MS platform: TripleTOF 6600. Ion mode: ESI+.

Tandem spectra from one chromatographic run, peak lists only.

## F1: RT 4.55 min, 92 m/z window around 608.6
mz_values: [355.068, 537.756, 545.307, 576.299, 587.298, 596.335, 607.294, 609.319, 609.825, 610.823, 620.324, 623.289, 644.402, 644.826, 645.325, 645.352, 645.821, 646.865, 647.366, 647.869, 647.965, 648.294, 648.379, 652.822, 673.357, 786.435, 1044.616, 1074.517]
intensity_values: [5, 10, 5, 5, 5, 6, 6, 39, 19, 5, 7, 5, 6, 40, 20, 10, 6, 100, 54, 22, 8, 8, 7, 5, 6, 5, 8, 6]

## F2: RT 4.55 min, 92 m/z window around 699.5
mz_values: [187.141, 521.219, 556.642, 586.740, 596.741, 609.698, 629.813, 634.680, 640.674, 644.336, 644.741, 650.768, 655.289, 657.861, 658.365, 658.849, 663.314, 665.841, 666.246, 666.336, 666.831, 670.264, 673.829, 695.360, 695.856, 703.349, 728.365, 977.471]
intensity_values: [39, 40, 36, 39, 43, 38, 47, 36, 42, 46, 39, 39, 42, 96, 100, 39, 49, 62, 36, 44, 49, 53, 69, 68, 44, 48, 49, 37]

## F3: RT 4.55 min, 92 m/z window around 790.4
mz_values: [457.272, 662.225, 670.749, 677.191, 679.687, 683.702, 689.337, 707.313, 708.335, 709.726, 742.352, 743.372, 760.376, 761.369, 761.400, 769.418, 772.487, 786.435, 787.437, 788.438, 788.474, 806.362, 810.428, 826.517, 894.405, 1022.484, 1027.525, 1063.239]
intensity_values: [19, 17, 15, 17, 22, 17, 24, 28, 16, 20, 24, 35, 100, 20, 16, 19, 36, 44, 19, 26, 16, 20, 20, 27, 27, 24, 17, 16]

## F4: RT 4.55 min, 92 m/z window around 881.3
mz_values: [639.569, 665.659, 673.177, 689.580, 690.227, 704.579, 713.492, 724.426, 736.467, 743.539, 746.208, 747.650, 762.499, 783.413, 795.516, 813.556, 848.495, 849.362, 849.522, 859.485, 860.442, 861.450, 870.482, 871.484, 872.488, 873.540, 886.449, 905.445]
intensity_values: [11, 11, 19, 11, 11, 11, 11, 13, 13, 12, 13, 12, 12, 11, 12, 11, 30, 21, 27, 16, 13, 13, 100, 69, 13, 26, 21, 11]

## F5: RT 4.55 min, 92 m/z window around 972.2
mz_values: [204.084, 581.687, 645.540, 689.577, 693.566, 719.511, 736.698, 743.585, 747.279, 765.449, 770.596, 772.399, 788.409, 792.559, 806.433, 810.524, 812.216, 820.748, 829.692, 870.471, 870.502, 871.487, 886.440, 886.492, 977.475, 978.510, 993.460, 1027.561]
intensity_values: [30, 27, 28, 23, 19, 33, 47, 20, 24, 37, 31, 41, 24, 52, 28, 21, 46, 21, 39, 67, 20, 24, 71, 46, 100, 40, 41, 20]

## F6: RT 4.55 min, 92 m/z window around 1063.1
mz_values: [138.056, 168.068, 738.649, 740.503, 740.603, 754.528, 754.680, 773.298, 774.711, 808.610, 840.453, 845.564, 860.527, 862.522, 864.044, 866.633, 869.519, 871.486, 890.487, 895.504, 899.574, 953.426, 992.503, 1043.482, 1049.518, 1049.574, 1050.532, 1180.352]
intensity_values: [42, 60, 94, 52, 49, 42, 49, 43, 50, 58, 67, 45, 45, 60, 45, 68, 61, 53, 69, 69, 46, 40, 41, 42, 67, 54, 100, 44]

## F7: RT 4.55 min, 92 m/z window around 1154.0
mz_values: [714.543, 805.451, 812.343, 817.478, 823.194, 835.081, 836.593, 840.508, 843.287, 862.547, 871.456, 880.376, 886.046, 893.502, 895.483, 898.437, 902.430, 915.480, 920.452, 940.078, 942.974, 945.251, 946.509, 954.474, 963.439, 979.415, 982.100, 1028.732]
intensity_values: [55, 49, 49, 69, 50, 50, 100, 60, 50, 51, 92, 51, 51, 52, 52, 83, 78, 84, 73, 53, 85, 96, 53, 53, 54, 54, 81, 55]

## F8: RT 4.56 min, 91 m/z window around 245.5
mz_values: [141.956, 149.020, 155.000, 182.959, 190.932, 202.012, 205.081, 207.029, 208.941, 208.996, 217.104, 223.061, 223.986, 224.061, 224.126, 225.049, 226.104, 230.887, 239.087, 249.049, 263.145, 267.058, 276.176, 276.512, 279.158, 281.049, 283.686, 469.311]
intensity_values: [16, 18, 10, 21, 10, 8, 16, 28, 10, 9, 20, 57, 16, 10, 9, 13, 11, 8, 9, 12, 11, 31, 100, 36, 26, 23, 16, 12]

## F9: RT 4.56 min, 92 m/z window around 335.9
mz_values: [120.079, 129.100, 175.116, 208.651, 221.126, 281.049, 297.080, 303.210, 319.431, 323.939, 324.191, 324.442, 324.694, 329.868, 348.875, 349.209, 349.544, 397.898, 398.231, 416.293, 465.785, 494.296, 494.798, 522.808, 523.310, 545.335, 644.403, 645.403]
intensity_values: [12, 3, 2, 3, 8, 4, 3, 2, 3, 100, 51, 14, 4, 2, 15, 6, 2, 9, 6, 2, 2, 4, 2, 12, 6, 4, 6, 2]

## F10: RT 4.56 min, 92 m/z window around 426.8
mz_values: [120.078, 187.141, 221.126, 249.121, 359.198, 388.210, 394.216, 394.720, 397.898, 398.231, 399.222, 406.222, 406.551, 430.224, 430.557, 431.581, 431.916, 432.251, 432.586, 444.229, 522.809, 523.311, 523.813, 537.763, 538.264, 545.335, 596.341, 644.403]
intensity_values: [3, 4, 19, 5, 5, 4, 13, 5, 7, 3, 3, 5, 5, 9, 5, 100, 57, 20, 6, 4, 45, 20, 7, 11, 5, 4, 4, 6]

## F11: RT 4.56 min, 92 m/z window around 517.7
mz_values: [187.142, 221.126, 345.143, 441.799, 442.797, 443.797, 445.793, 459.809, 485.601, 486.230, 486.472, 486.721, 488.267, 504.255, 505.238, 506.245, 507.243, 507.735, 508.247, 517.224, 522.811, 523.312, 525.271, 525.775, 526.273, 529.280, 537.762, 783.397]
intensity_values: [11, 10, 13, 47, 11, 13, 18, 10, 10, 24, 14, 9, 13, 14, 39, 15, 9, 38, 12, 27, 65, 26, 100, 39, 12, 15, 20, 13]

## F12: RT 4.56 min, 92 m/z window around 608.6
mz_values: [221.125, 522.807, 523.311, 523.818, 537.769, 566.364, 576.293, 596.336, 609.329, 609.828, 629.320, 638.363, 644.408, 644.826, 644.845, 645.328, 645.404, 645.833, 645.853, 646.868, 647.371, 647.869, 648.303, 648.377, 653.328, 1044.613, 1045.614, 1074.524]
intensity_values: [5, 2, 2, 1, 2, 2, 2, 2, 6, 4, 2, 1, 3, 7, 3, 7, 1, 2, 1, 100, 72, 25, 2, 5, 1, 7, 5, 2]

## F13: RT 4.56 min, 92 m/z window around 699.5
mz_values: [597.175, 632.796, 633.313, 640.787, 643.802, 643.824, 644.325, 651.787, 654.782, 655.312, 657.354, 657.856, 658.358, 658.853, 659.358, 662.787, 665.837, 666.336, 666.858, 668.847, 669.343, 674.325, 675.371, 684.804, 695.353, 695.859, 1074.500, 1075.514]
intensity_values: [10, 16, 12, 22, 10, 10, 15, 12, 11, 10, 12, 100, 71, 31, 14, 15, 50, 22, 12, 29, 16, 10, 11, 11, 13, 13, 14, 10]

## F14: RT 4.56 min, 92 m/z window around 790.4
mz_values: [204.087, 524.659, 566.363, 659.256, 667.748, 674.761, 678.713, 688.215, 707.318, 718.397, 742.364, 755.480, 760.361, 761.375, 769.388, 772.483, 772.503, 773.507, 777.387, 786.443, 786.474, 802.349, 806.391, 826.523, 827.514, 830.418, 893.406, 894.420]
intensity_values: [20, 27, 24, 21, 27, 23, 45, 25, 33, 20, 21, 21, 34, 23, 23, 31, 60, 68, 23, 33, 23, 21, 22, 100, 27, 28, 27, 23]

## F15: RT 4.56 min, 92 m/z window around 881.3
mz_values: [605.335, 684.630, 688.729, 695.661, 711.690, 720.415, 743.224, 759.164, 764.680, 774.645, 787.430, 848.497, 849.496, 850.505, 859.465, 865.475, 870.485, 871.484, 872.485, 873.501, 873.562, 886.457, 887.455, 888.457, 902.416, 902.465, 905.406, 906.420]
intensity_values: [1, 1, 1, 2, 1, 2, 1, 1, 1, 2, 2, 13, 7, 2, 1, 2, 100, 42, 11, 3, 2, 5, 2, 1, 4, 2, 2, 1]

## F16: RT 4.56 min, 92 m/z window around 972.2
mz_values: [750.655, 759.534, 769.703, 803.661, 864.457, 865.452, 870.476, 871.488, 871.575, 872.481, 873.456, 886.437, 887.455, 888.451, 892.455, 892.495, 902.388, 902.413, 902.474, 903.440, 911.415, 930.564, 931.553, 972.458, 977.487, 1014.466, 1015.455, 1016.468]
intensity_values: [7, 7, 11, 8, 16, 15, 100, 63, 9, 18, 11, 57, 23, 11, 8, 8, 9, 20, 8, 9, 15, 17, 16, 11, 10, 19, 9, 9]

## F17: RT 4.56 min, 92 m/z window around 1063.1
mz_values: [204.094, 734.704, 764.667, 783.801, 784.672, 799.660, 800.153, 820.113, 820.608, 859.421, 865.551, 870.455, 870.485, 872.500, 879.522, 883.534, 886.445, 894.057, 897.512, 902.422, 903.406, 904.153, 928.912, 929.501, 932.412, 946.442, 1036.443, 1049.515]
intensity_values: [45, 46, 41, 47, 53, 54, 54, 49, 55, 40, 84, 41, 100, 81, 44, 88, 57, 38, 51, 45, 45, 64, 39, 45, 52, 85, 61, 48]

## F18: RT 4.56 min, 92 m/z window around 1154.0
mz_values: [643.799, 865.454, 868.565, 870.483, 883.198, 886.459, 894.443, 908.608, 910.541, 914.527, 917.483, 920.258, 927.445, 927.646, 934.305, 949.017, 963.994, 970.317, 976.359, 979.423, 981.109, 997.279, 1019.183, 1021.130, 1021.502, 1034.204, 1039.295, 1192.475]
intensity_values: [53, 54, 54, 100, 46, 54, 62, 47, 79, 47, 55, 71, 48, 48, 40, 40, 49, 41, 49, 82, 65, 41, 42, 42, 42, 42, 42, 45]

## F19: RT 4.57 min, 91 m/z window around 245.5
mz_values: [120.078, 141.956, 149.021, 154.998, 182.958, 205.084, 207.028, 208.941, 217.104, 223.060, 223.988, 225.049, 226.102, 233.161, 244.163, 246.860, 261.157, 263.147, 267.061, 276.176, 276.512, 276.845, 279.156, 281.046, 283.684, 284.186, 357.217, 469.306]
intensity_values: [4, 8, 13, 6, 8, 11, 9, 5, 6, 28, 8, 6, 5, 6, 6, 5, 4, 16, 16, 100, 41, 8, 13, 13, 13, 6, 6, 10]

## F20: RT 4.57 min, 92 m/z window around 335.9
mz_values: [120.079, 129.100, 175.116, 208.650, 221.126, 281.048, 297.080, 303.211, 319.434, 323.941, 324.191, 324.444, 324.696, 329.867, 333.423, 348.875, 349.208, 397.897, 398.233, 416.292, 465.787, 494.296, 494.798, 522.809, 523.310, 545.336, 644.403, 645.408]
intensity_values: [10, 3, 2, 2, 7, 3, 2, 2, 2, 100, 53, 13, 3, 2, 2, 13, 6, 8, 4, 2, 2, 3, 2, 10, 5, 4, 5, 2]

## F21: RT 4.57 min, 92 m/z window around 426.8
mz_values: [120.078, 129.100, 187.141, 221.127, 249.121, 388.211, 394.217, 394.719, 397.897, 398.233, 399.221, 406.222, 430.224, 430.557, 431.581, 431.917, 432.252, 432.584, 444.229, 522.809, 523.310, 523.810, 537.761, 538.266, 545.337, 596.341, 596.845, 644.406]
intensity_values: [4, 3, 3, 18, 4, 4, 11, 5, 5, 3, 3, 4, 7, 3, 100, 56, 17, 5, 4, 44, 20, 6, 7, 3, 4, 4, 3, 6]

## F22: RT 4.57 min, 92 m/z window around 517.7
mz_values: [136.074, 232.071, 318.142, 336.150, 345.142, 346.143, 441.798, 442.799, 445.789, 486.253, 488.264, 499.217, 505.236, 507.735, 508.236, 508.731, 517.227, 518.228, 519.230, 522.809, 523.308, 525.274, 525.769, 539.207, 555.283, 654.348, 783.396, 784.397]
intensity_values: [27, 12, 18, 6, 47, 9, 16, 6, 9, 8, 7, 9, 12, 100, 52, 14, 74, 19, 7, 36, 19, 24, 9, 7, 9, 11, 30, 11]

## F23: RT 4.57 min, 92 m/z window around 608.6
mz_values: [221.125, 522.809, 537.767, 566.344, 596.344, 596.854, 609.325, 609.834, 620.324, 629.318, 644.412, 644.827, 645.334, 645.830, 646.868, 647.369, 647.873, 648.373, 648.874, 652.832, 655.373, 1044.612, 1045.614]
intensity_values: [4, 2, 1, 2, 2, 1, 1, 1, 3, 2, 3, 6, 4, 1, 100, 64, 21, 5, 1, 2, 1, 6, 4]

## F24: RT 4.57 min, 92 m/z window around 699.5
mz_values: [629.296, 629.797, 632.807, 636.834, 640.792, 643.820, 644.314, 646.867, 648.281, 648.790, 651.317, 651.796, 654.814, 655.314, 657.854, 658.352, 658.856, 659.349, 665.836, 665.861, 666.339, 666.833, 668.854, 669.349, 669.843, 673.325, 673.835, 718.342]
intensity_values: [10, 7, 11, 8, 12, 10, 18, 8, 9, 8, 9, 14, 11, 12, 100, 52, 17, 8, 19, 16, 24, 8, 17, 8, 8, 13, 7, 10]

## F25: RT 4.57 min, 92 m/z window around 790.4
mz_values: [323.205, 566.357, 628.721, 637.250, 640.780, 652.765, 671.239, 674.510, 682.256, 690.715, 707.320, 716.507, 729.258, 731.728, 748.389, 755.477, 760.382, 772.494, 773.504, 787.431, 826.521, 827.507, 827.538, 828.327, 828.516, 893.409, 893.438, 1022.465]
intensity_values: [12, 24, 12, 12, 12, 13, 12, 16, 13, 12, 13, 14, 11, 14, 12, 22, 15, 58, 26, 30, 100, 26, 31, 14, 19, 17, 13, 13]

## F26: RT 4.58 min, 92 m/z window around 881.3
mz_values: [566.328, 584.332, 720.395, 726.414, 848.492, 849.497, 850.495, 852.390, 858.396, 858.441, 858.477, 859.466, 864.436, 870.479, 871.480, 872.480, 873.481, 873.539, 880.385, 880.442, 881.440, 886.450, 887.457, 888.462, 902.427, 903.432, 904.426, 906.412]
intensity_values: [1, 1, 1, 1, 13, 6, 2, 1, 2, 2, 1, 2, 1, 100, 51, 12, 2, 1, 2, 8, 4, 7, 4, 1, 31, 11, 5, 1]

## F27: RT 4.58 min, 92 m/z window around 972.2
mz_values: [539.211, 707.592, 778.297, 826.346, 864.471, 865.484, 870.476, 870.516, 871.476, 872.484, 874.360, 880.378, 886.446, 887.449, 888.437, 892.456, 893.447, 902.419, 903.420, 924.430, 930.582, 931.564, 944.412, 977.455, 977.500, 1014.457, 1015.459, 1016.464]
intensity_values: [8, 7, 8, 10, 22, 14, 100, 26, 65, 22, 14, 11, 73, 40, 13, 12, 8, 45, 31, 11, 11, 9, 8, 9, 9, 94, 46, 14]

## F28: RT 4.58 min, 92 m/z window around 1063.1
mz_values: [797.637, 825.477, 838.782, 848.468, 853.377, 862.646, 865.089, 867.445, 870.466, 870.495, 871.452, 871.515, 872.441, 886.436, 887.432, 887.466, 892.464, 902.440, 903.406, 903.435, 904.437, 905.626, 907.872, 909.462, 1036.441, 1037.462, 1044.601, 1049.546]
intensity_values: [43, 44, 44, 49, 49, 40, 50, 45, 90, 42, 100, 40, 45, 81, 56, 43, 61, 58, 46, 48, 76, 41, 41, 46, 79, 41, 44, 49]

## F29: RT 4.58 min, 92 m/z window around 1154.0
mz_values: [517.159, 543.270, 787.638, 848.502, 852.375, 863.549, 870.458, 871.441, 874.352, 879.075, 880.371, 880.567, 886.523, 887.449, 903.422, 914.837, 929.919, 935.662, 943.142, 952.526, 957.313, 964.526, 965.063, 966.172, 984.496, 1007.387, 1030.293, 1069.434]
intensity_values: [36, 37, 44, 39, 40, 46, 73, 83, 100, 43, 40, 60, 54, 54, 47, 41, 55, 83, 83, 35, 35, 35, 56, 42, 42, 36, 36, 37]

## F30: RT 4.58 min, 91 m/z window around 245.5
mz_values: [120.078, 141.955, 149.020, 182.959, 205.082, 207.028, 208.942, 217.104, 223.060, 223.987, 233.161, 244.162, 246.859, 249.051, 261.152, 263.145, 267.059, 276.178, 276.511, 276.845, 278.091, 279.157, 281.048, 283.684, 284.187, 357.218, 469.306, 470.311]
intensity_values: [6, 3, 6, 6, 4, 6, 3, 3, 15, 3, 7, 6, 3, 3, 4, 7, 7, 100, 42, 12, 6, 6, 7, 17, 6, 5, 12, 3]

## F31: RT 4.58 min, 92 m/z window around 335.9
mz_values: [120.078, 129.100, 175.116, 208.651, 221.126, 281.047, 297.081, 299.473, 303.210, 319.434, 323.939, 324.191, 324.445, 324.694, 329.868, 348.874, 349.210, 349.543, 397.897, 398.233, 465.789, 494.298, 494.800, 522.809, 523.310, 545.336, 644.405, 645.406]
intensity_values: [10, 3, 2, 2, 7, 3, 2, 2, 2, 2, 100, 49, 14, 4, 2, 13, 6, 2, 8, 5, 2, 4, 2, 10, 5, 4, 5, 2]

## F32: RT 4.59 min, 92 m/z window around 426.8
mz_values: [133.058, 204.094, 221.126, 275.131, 388.212, 394.216, 394.718, 397.896, 406.222, 429.736, 430.231, 431.581, 431.916, 432.251, 432.585, 440.725, 441.227, 448.707, 449.211, 522.809, 523.308, 523.810, 537.761, 584.335, 596.342, 644.400, 655.372, 726.410]
intensity_values: [9, 5, 17, 5, 7, 16, 7, 6, 6, 25, 17, 100, 53, 19, 5, 9, 5, 7, 5, 41, 20, 6, 8, 6, 5, 5, 5, 6]

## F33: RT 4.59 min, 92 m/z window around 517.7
mz_values: [136.073, 204.077, 232.071, 318.141, 319.143, 336.152, 345.142, 346.143, 361.112, 441.796, 472.222, 499.215, 507.735, 508.236, 508.734, 509.240, 517.227, 518.229, 519.229, 522.808, 523.310, 526.704, 539.206, 555.284, 654.355, 655.362, 783.395, 784.399]
intensity_values: [36, 5, 12, 30, 5, 10, 63, 10, 5, 9, 4, 12, 99, 47, 19, 4, 100, 26, 9, 11, 5, 4, 6, 10, 10, 4, 28, 10]

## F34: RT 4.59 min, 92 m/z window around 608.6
mz_values: [221.125, 242.145, 453.242, 467.222, 485.234, 503.245, 527.113, 537.767, 566.324, 566.355, 584.332, 584.354, 585.339, 596.343, 620.321, 621.324, 637.364, 644.403, 644.828, 645.334, 645.837, 646.867, 647.370, 647.869, 648.381, 655.373, 1044.608, 1046.607]
intensity_values: [5, 2, 2, 3, 4, 3, 2, 2, 4, 3, 5, 2, 2, 2, 19, 6, 2, 2, 10, 4, 2, 100, 65, 25, 4, 4, 6, 2]

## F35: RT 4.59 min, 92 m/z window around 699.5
mz_values: [511.150, 595.313, 596.317, 621.824, 629.805, 640.787, 644.323, 648.772, 654.305, 654.801, 657.858, 658.348, 658.364, 658.865, 659.759, 662.787, 663.319, 665.848, 666.337, 668.853, 669.347, 695.348, 698.399, 708.403, 709.387, 710.385, 726.409, 727.409]
intensity_values: [14, 16, 17, 14, 12, 17, 13, 14, 13, 12, 100, 22, 46, 33, 13, 14, 14, 30, 31, 19, 20, 16, 13, 45, 26, 15, 91, 31]

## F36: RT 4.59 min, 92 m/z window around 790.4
mz_values: [516.197, 631.986, 639.035, 645.238, 647.016, 653.747, 663.248, 670.087, 702.684, 707.028, 707.307, 711.011, 718.702, 723.237, 755.470, 767.375, 772.501, 773.508, 783.393, 810.317, 811.319, 826.514, 827.512, 828.333, 828.534, 829.335, 852.383, 880.429]
intensity_values: [10, 8, 8, 10, 8, 8, 13, 8, 8, 8, 12, 12, 11, 10, 8, 10, 29, 17, 15, 20, 13, 100, 50, 78, 16, 30, 10, 9]

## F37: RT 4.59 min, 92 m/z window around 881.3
mz_values: [453.242, 471.253, 566.324, 584.335, 637.362, 655.371, 726.413, 848.492, 849.495, 852.382, 858.407, 858.459, 859.408, 859.460, 863.419, 864.454, 870.478, 871.483, 872.482, 880.439, 881.442, 882.458, 886.442, 887.454, 902.427, 903.431, 904.428, 918.401]
intensity_values: [3, 3, 3, 3, 2, 3, 3, 15, 6, 4, 10, 9, 3, 5, 3, 3, 100, 50, 11, 21, 10, 3, 6, 3, 54, 20, 8, 3]

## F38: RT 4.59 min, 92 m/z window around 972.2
mz_values: [826.359, 858.391, 864.455, 865.455, 870.478, 871.481, 872.323, 872.481, 874.369, 875.375, 880.382, 881.378, 886.440, 887.447, 888.452, 890.341, 891.335, 896.345, 897.354, 898.356, 902.423, 903.426, 906.294, 908.426, 912.310, 1014.462, 1015.463, 1016.455]
intensity_values: [7, 10, 16, 9, 100, 74, 6, 27, 23, 14, 33, 10, 59, 37, 13, 15, 6, 16, 6, 6, 67, 24, 7, 7, 7, 62, 25, 8]

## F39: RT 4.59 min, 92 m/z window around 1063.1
mz_values: [852.367, 853.363, 858.425, 870.479, 871.489, 874.347, 874.379, 882.462, 886.438, 887.433, 887.472, 888.461, 902.429, 904.419, 906.293, 907.292, 911.318, 912.315, 918.349, 922.274, 923.383, 941.283, 947.265, 962.111, 1036.440, 1039.475, 1053.399, 1060.463]
intensity_values: [32, 17, 22, 63, 21, 16, 26, 19, 52, 16, 23, 16, 100, 33, 27, 23, 28, 25, 26, 15, 18, 18, 18, 17, 24, 21, 17, 19]

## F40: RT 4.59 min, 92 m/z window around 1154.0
mz_values: [517.156, 841.382, 852.388, 852.416, 856.379, 858.414, 870.468, 874.366, 880.389, 881.427, 886.443, 889.323, 890.320, 890.677, 900.536, 901.297, 902.421, 902.463, 903.324, 903.448, 909.510, 926.107, 963.194, 980.248, 992.330, 1002.207, 1078.210, 1134.581]
intensity_values: [32, 31, 84, 36, 41, 51, 76, 78, 52, 49, 33, 31, 35, 38, 35, 35, 100, 60, 51, 44, 48, 36, 36, 39, 33, 33, 31, 36]

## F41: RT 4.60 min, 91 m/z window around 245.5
mz_values: [120.079, 136.074, 149.019, 182.960, 205.085, 207.027, 217.108, 223.061, 223.986, 233.163, 244.164, 259.117, 263.148, 267.059, 275.131, 276.177, 276.512, 276.846, 278.091, 279.156, 281.048, 283.684, 284.186, 289.431, 357.220, 469.311, 470.309, 566.360]
intensity_values: [5, 3, 3, 3, 3, 4, 2, 7, 3, 6, 5, 3, 2, 5, 2, 100, 47, 10, 5, 3, 4, 19, 4, 5, 5, 11, 2, 2]

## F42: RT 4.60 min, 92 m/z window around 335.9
mz_values: [120.079, 129.100, 175.116, 221.126, 281.048, 294.148, 297.078, 299.476, 299.811, 303.210, 304.798, 310.665, 319.434, 323.939, 324.190, 324.441, 324.691, 329.638, 348.876, 349.208, 383.652, 397.899, 398.236, 494.300, 522.810, 523.313, 545.337, 644.407]
intensity_values: [12, 4, 2, 8, 8, 3, 6, 11, 4, 3, 3, 2, 3, 100, 53, 18, 4, 2, 16, 8, 2, 10, 5, 3, 12, 6, 4, 6]

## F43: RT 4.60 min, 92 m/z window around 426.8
mz_values: [133.058, 204.095, 221.125, 275.132, 388.212, 394.217, 406.221, 413.761, 414.671, 429.736, 430.235, 431.581, 431.916, 432.250, 433.642, 440.725, 441.227, 448.709, 449.210, 456.695, 471.250, 522.807, 523.309, 537.762, 566.345, 584.335, 655.374, 726.410]
intensity_values: [37, 15, 16, 18, 15, 18, 14, 14, 12, 100, 51, 94, 53, 20, 10, 34, 18, 29, 14, 9, 9, 38, 21, 15, 17, 24, 17, 24]

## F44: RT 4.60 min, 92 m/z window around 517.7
mz_values: [136.073, 173.089, 204.076, 232.072, 318.142, 319.145, 336.153, 345.142, 346.144, 361.113, 441.798, 446.185, 454.235, 472.215, 499.219, 507.736, 508.236, 508.736, 509.238, 517.227, 518.229, 519.231, 522.812, 539.207, 555.281, 654.352, 783.393, 784.393]
intensity_values: [32, 3, 3, 7, 25, 5, 8, 56, 11, 3, 5, 4, 3, 3, 9, 57, 26, 11, 3, 100, 29, 5, 3, 7, 5, 6, 15, 6]

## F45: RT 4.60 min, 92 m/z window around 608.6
mz_values: [242.152, 368.153, 386.166, 404.170, 453.244, 454.234, 467.222, 471.251, 485.229, 503.240, 566.340, 567.325, 584.338, 585.334, 620.323, 621.323, 622.328, 637.358, 642.303, 644.832, 645.334, 645.827, 646.867, 647.368, 647.872, 652.832, 655.370, 656.375]
intensity_values: [5, 5, 8, 6, 17, 6, 19, 10, 20, 22, 35, 8, 29, 9, 100, 32, 6, 5, 15, 20, 12, 5, 96, 67, 19, 5, 17, 7]

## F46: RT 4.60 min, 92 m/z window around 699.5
mz_values: [516.194, 595.311, 596.733, 600.031, 613.331, 620.320, 645.242, 646.252, 657.837, 657.865, 658.264, 658.358, 658.871, 662.817, 663.254, 664.284, 665.855, 666.338, 673.838, 676.824, 695.353, 708.399, 709.426, 718.337, 726.411, 727.403, 728.408, 736.398]
intensity_values: [18, 23, 16, 14, 29, 15, 39, 22, 19, 28, 28, 33, 21, 16, 37, 23, 23, 23, 16, 17, 24, 43, 17, 18, 100, 21, 14, 23]

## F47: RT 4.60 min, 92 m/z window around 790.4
mz_values: [376.140, 415.164, 498.186, 516.199, 517.202, 534.212, 540.224, 566.359, 597.243, 627.237, 628.234, 645.247, 646.243, 663.253, 664.257, 666.267, 684.279, 792.306, 793.311, 810.322, 811.323, 826.517, 827.518, 828.333, 829.337, 830.341, 830.416, 831.344]
intensity_values: [2, 2, 2, 8, 2, 3, 2, 3, 2, 5, 2, 11, 3, 10, 3, 2, 2, 4, 2, 11, 3, 13, 4, 100, 37, 9, 2, 2]

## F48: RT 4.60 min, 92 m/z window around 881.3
mz_values: [453.241, 471.251, 566.327, 584.332, 655.372, 726.407, 848.491, 849.499, 850.314, 852.383, 858.401, 858.461, 859.402, 859.464, 863.417, 864.456, 866.291, 870.478, 871.483, 872.482, 880.446, 881.450, 882.440, 886.454, 887.449, 902.428, 903.431, 904.429]
intensity_values: [3, 4, 6, 5, 4, 4, 13, 5, 8, 7, 10, 16, 6, 4, 4, 3, 4, 100, 47, 11, 25, 12, 3, 5, 4, 55, 22, 8]

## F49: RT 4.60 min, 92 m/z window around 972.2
mz_values: [786.151, 829.175, 852.382, 858.394, 864.445, 870.474, 871.482, 872.481, 873.498, 874.358, 875.361, 876.371, 880.388, 881.385, 886.445, 887.440, 887.471, 888.458, 890.327, 891.346, 896.346, 902.424, 903.429, 906.299, 912.323, 919.182, 1014.465, 1015.465]
intensity_values: [11, 10, 14, 11, 15, 100, 54, 12, 7, 34, 14, 7, 25, 11, 50, 21, 6, 7, 18, 9, 13, 66, 29, 11, 10, 10, 69, 29]

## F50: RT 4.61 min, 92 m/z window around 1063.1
mz_values: [852.383, 852.420, 858.401, 859.389, 870.474, 871.501, 872.425, 874.370, 880.383, 880.428, 881.370, 886.435, 887.422, 891.317, 896.345, 902.423, 903.421, 904.416, 906.303, 906.352, 912.315, 913.326, 923.689, 928.282, 947.255, 956.264, 1031.359, 1036.440]
intensity_values: [39, 36, 41, 30, 57, 44, 20, 30, 25, 18, 20, 39, 26, 23, 22, 100, 45, 28, 36, 21, 20, 21, 20, 21, 33, 19, 19, 32]

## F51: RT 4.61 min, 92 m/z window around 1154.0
mz_values: [539.209, 819.375, 840.247, 852.375, 852.407, 853.392, 864.417, 870.473, 871.117, 875.359, 880.398, 880.453, 881.456, 890.336, 891.060, 899.000, 901.082, 902.432, 904.439, 910.839, 912.325, 916.271, 936.343, 936.640, 947.380, 956.062, 963.257, 998.187]
intensity_values: [50, 39, 35, 100, 35, 57, 36, 78, 36, 36, 84, 48, 40, 38, 50, 36, 36, 97, 41, 37, 63, 37, 37, 37, 46, 44, 65, 43]
